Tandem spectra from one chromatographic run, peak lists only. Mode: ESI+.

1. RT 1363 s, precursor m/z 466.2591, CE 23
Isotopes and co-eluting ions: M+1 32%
```
75.900|99.56
137.143|88.87
269.062|95.70
385.352|95.61
454.444|100.00
```

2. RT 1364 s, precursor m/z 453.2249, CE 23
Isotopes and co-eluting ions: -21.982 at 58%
```
105.059|25.17
172.957|35.30
433.470|26.32
453.224|100.00
```

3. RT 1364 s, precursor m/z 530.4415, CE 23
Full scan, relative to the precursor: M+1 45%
```
56.926|56.88
81.044|67.38
130.103|77.93
202.066|100.00
436.944|64.06
```

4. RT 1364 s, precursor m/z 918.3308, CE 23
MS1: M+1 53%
```
219.967|88.82
227.869|83.45
243.817|94.73
253.239|91.06
261.195|85.11
316.073|90.72
325.114|98.39
481.659|89.99
496.899|94.53
507.737|100.00
627.079|97.36
```

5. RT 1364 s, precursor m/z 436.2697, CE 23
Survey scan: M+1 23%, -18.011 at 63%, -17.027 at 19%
```
86.020|82.71
88.978|100.00
90.049|85.69
201.068|81.88
221.118|80.57
316.049|86.87
334.202|82.81
344.126|81.98
393.104|86.18
```

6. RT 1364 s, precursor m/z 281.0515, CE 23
```
62.083|51.90
63.424|44.75
68.518|48.00
76.124|43.43
99.292|38.26
102.671|40.43
118.513|43.26
158.636|51.76
162.101|39.60
172.293|41.72
198.366|43.29
200.276|45.58
281.051|100.00
```

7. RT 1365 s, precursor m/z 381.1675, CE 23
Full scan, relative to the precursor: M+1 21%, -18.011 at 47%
```
140.044|81.01
171.859|86.67
243.790|88.13
289.128|100.00
297.681|87.94
```

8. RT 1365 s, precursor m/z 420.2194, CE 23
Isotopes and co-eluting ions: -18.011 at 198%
```
65.086|93.80
159.145|95.65
243.816|88.62
297.897|100.00
```

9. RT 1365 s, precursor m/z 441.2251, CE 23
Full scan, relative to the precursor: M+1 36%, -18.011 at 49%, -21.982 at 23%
```
66.076|3.49
106.036|3.81
208.212|3.30
289.039|3.03
297.771|3.44
339.955|3.15
441.225|100.00
```

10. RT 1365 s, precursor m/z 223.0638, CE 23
```
122.138|18.47
171.880|15.69
223.063|100.00
```

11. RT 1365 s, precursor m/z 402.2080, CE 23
```
56.979|86.23
61.269|85.84
63.099|92.09
102.641|85.89
113.904|95.95
129.232|100.00
329.874|89.94
```

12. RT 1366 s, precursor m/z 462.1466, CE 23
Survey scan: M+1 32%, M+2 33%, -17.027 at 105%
```
106.120|100.00
157.102|88.62
202.996|78.61
208.156|88.18
301.001|82.28
```

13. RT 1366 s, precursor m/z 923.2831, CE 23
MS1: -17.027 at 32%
```
156.747|5.59
181.704|6.35
183.052|6.09
276.365|7.33
276.539|7.06
923.284|100.00
```

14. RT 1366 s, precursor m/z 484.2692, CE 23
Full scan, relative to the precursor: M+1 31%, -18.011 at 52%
```
78.009|86.14
85.076|100.00
202.114|86.98
203.250|92.48
396.100|78.47
```

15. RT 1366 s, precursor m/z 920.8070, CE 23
```
269.328|85.01
281.221|76.07
319.824|100.00
457.126|81.30
550.463|83.50
631.146|78.96
```

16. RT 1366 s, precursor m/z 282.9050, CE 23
```
94.129|85.70
166.037|83.44
202.214|100.00
266.932|79.95
```

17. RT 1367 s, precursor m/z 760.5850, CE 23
```
149.045|18.87
184.073|100.00
202.089|22.40
221.085|18.08
225.043|19.32
281.052|39.18
282.052|20.18
283.049|15.58
299.061|98.10
300.063|57.91
301.059|63.82
355.071|30.93
356.070|18.62
357.068|38.87
359.028|35.99
360.029|28.91
361.026|38.06
415.036|27.88
417.037|31.23
429.088|29.96
430.090|30.25
431.088|55.13
432.085|17.47
503.107|25.88
504.108|29.13
505.105|80.62
657.462|17.80
760.585|25.15
```

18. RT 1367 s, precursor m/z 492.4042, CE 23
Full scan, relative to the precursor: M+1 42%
```
54.736|100.00
60.469|83.74
64.442|84.91
67.611|94.87
126.191|90.19
134.431|86.62
363.886|90.53
```

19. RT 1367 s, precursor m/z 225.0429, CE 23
```
224.978|27.32
225.044|50.63
225.196|100.00
225.220|19.06
```

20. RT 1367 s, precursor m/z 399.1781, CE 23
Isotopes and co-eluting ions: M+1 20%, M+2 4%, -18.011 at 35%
```
69.039|1.39
97.075|1.48
160.911|1.71
204.125|1.62
261.995|1.63
354.437|1.99
399.178|100.00
```

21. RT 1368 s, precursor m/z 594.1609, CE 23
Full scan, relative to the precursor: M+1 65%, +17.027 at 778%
```
66.079|81.64
70.685|94.48
76.751|88.33
125.658|84.13
137.460|87.26
225.383|100.00
245.876|99.90
```

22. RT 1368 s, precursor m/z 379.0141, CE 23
```
53.792|100.00
59.701|88.48
82.806|73.83
87.300|83.30
166.624|83.79
202.339|87.70
```

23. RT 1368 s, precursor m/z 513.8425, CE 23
```
107.743|81.59
110.429|92.77
200.640|100.00
367.625|90.97
```

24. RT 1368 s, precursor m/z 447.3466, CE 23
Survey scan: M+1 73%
```
239.887|82.67
274.985|84.08
307.047|85.84
334.893|100.00
```

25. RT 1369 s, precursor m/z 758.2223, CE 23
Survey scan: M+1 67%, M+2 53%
```
131.074|4.79
149.045|11.97
167.056|8.77
221.085|19.98
225.044|10.59
239.096|18.70
281.051|31.25
295.104|5.10
299.062|100.00
338.755|5.04
341.019|13.98
355.070|40.58
359.029|43.87
415.037|46.07
429.089|70.21
475.002|6.75
503.107|64.40
```

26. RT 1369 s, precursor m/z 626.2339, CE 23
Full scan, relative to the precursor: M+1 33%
```
164.921|100.00
202.875|81.01
407.980|92.77
410.952|88.96
608.362|94.97
```

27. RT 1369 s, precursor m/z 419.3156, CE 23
```
57.149|100.00
61.071|81.05
84.353|82.91
126.567|84.81
134.388|82.81
153.356|83.20
201.117|80.91
```

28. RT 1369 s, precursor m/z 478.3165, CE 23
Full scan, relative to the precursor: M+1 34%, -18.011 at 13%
```
67.896|90.82
93.915|87.70
178.122|100.00
249.138|82.57
```

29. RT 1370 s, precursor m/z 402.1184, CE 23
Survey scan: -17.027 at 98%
```
53.947|96.29
160.920|97.95
180.042|95.07
206.779|92.63
313.228|88.72
337.799|100.00
```

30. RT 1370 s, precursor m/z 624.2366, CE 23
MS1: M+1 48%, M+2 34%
```
104.871|94.48
122.115|93.46
150.467|100.00
198.304|87.94
259.468|90.33
```

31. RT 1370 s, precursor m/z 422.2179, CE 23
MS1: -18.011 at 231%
```
88.991|80.91
109.016|88.53
169.832|90.53
184.024|100.00
237.004|91.94
398.931|96.09
```

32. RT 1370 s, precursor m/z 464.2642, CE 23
```
50.948|92.77
58.667|86.57
62.787|81.98
74.448|82.03
127.714|100.00
184.428|82.62
390.950|89.06
```

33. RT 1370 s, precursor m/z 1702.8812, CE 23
```
428.607|79.10
472.628|80.47
793.950|100.00
851.941|87.84
```

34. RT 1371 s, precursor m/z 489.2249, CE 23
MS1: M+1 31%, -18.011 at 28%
```
52.922|5.07
55.940|5.40
90.098|5.68
176.800|5.44
178.152|6.15
223.813|5.16
250.748|5.63
373.796|5.99
393.931|5.46
489.225|100.00
```

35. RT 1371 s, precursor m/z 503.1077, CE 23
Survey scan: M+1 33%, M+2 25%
```
103.132|32.45
135.954|27.00
149.045|47.95
281.050|34.40
299.062|100.00
328.805|30.91
334.000|29.00
415.037|89.21
```

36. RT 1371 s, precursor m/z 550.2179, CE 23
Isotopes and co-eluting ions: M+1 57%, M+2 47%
```
65.899|100.00
101.618|92.48
101.687|91.36
102.684|79.10
127.576|79.69
211.824|90.28
347.722|88.43
365.638|86.72
```

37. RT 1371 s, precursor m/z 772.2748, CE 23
```
138.956|96.68
271.989|100.00
369.121|90.43
411.494|87.35
759.912|96.97
```

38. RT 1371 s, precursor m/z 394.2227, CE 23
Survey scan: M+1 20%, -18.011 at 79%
```
79.939|78.84
88.978|100.00
172.959|93.12
226.738|96.12
```

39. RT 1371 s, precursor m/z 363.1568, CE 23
```
68.881|17.08
85.051|16.70
195.115|16.11
294.796|16.28
294.878|27.03
319.201|16.41
363.157|100.00
```

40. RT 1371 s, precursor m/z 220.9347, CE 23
```
51.027|20.60
52.988|21.32
74.093|22.21
90.977|100.00
135.145|26.16
```

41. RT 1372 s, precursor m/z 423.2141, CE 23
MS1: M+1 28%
```
111.995|86.62
118.958|74.32
164.054|85.99
212.946|77.34
344.200|85.35
352.093|100.00
355.797|94.97
```

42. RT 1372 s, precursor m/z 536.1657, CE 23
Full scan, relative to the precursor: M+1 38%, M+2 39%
```
65.982|31.32
88.978|38.43
244.859|29.54
261.056|29.32
281.051|45.21
299.062|100.00
343.261|31.76
415.036|38.55
423.772|33.47
432.253|31.96
465.740|31.13
```

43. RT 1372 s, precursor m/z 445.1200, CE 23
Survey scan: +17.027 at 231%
```
56.954|42.82
68.937|49.83
71.072|43.38
80.094|49.12
107.092|45.07
193.802|51.90
202.914|47.97
207.173|45.85
359.029|100.00
420.055|43.80
```

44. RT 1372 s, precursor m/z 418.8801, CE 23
```
52.068|82.13
124.147|95.56
125.851|95.17
154.934|95.17
254.241|100.00
```

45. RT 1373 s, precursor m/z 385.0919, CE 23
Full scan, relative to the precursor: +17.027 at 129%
```
97.133|12.96
110.150|11.00
138.174|10.88
299.272|12.70
385.093|100.00
```

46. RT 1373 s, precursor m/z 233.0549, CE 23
```
68.890|12.56
88.978|21.04
115.065|13.09
124.155|12.95
138.986|11.32
144.924|15.59
179.894|12.36
213.905|15.94
233.054|100.00
```

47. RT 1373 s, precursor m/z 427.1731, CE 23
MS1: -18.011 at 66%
```
51.400|11.15
53.591|11.91
78.115|12.43
97.821|11.76
111.252|12.06
134.561|11.88
143.088|11.30
195.557|14.62
217.453|11.83
334.531|11.51
427.172|100.00
```

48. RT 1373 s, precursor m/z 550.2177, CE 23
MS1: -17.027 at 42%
```
69.640|81.69
75.337|89.31
88.575|85.64
92.708|80.76
100.598|86.47
120.455|97.36
128.074|84.72
142.600|100.00
143.970|90.04
184.649|85.50
```

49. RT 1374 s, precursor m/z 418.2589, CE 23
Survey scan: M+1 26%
```
168.918|100.00
176.079|76.27
340.820|82.96
354.246|79.59
```

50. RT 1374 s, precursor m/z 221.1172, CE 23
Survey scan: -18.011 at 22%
```
90.977|23.16
92.958|11.06
155.023|8.28
221.117|100.00
```

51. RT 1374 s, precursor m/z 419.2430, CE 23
```
109.925|100.00
115.885|99.80
183.824|91.94
316.332|94.87
```

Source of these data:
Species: Homo sapiens
Instrument: Thermo Orbitrap Exploris 240
Sample: time: 24 hours post infection; strain: HFF-hTERT fibroblasts; treatment: mock infection; material: cultured fibroblast cells; sample source: Primary human fibroblast cells (HFF); infection status: Uninfected
Dataset: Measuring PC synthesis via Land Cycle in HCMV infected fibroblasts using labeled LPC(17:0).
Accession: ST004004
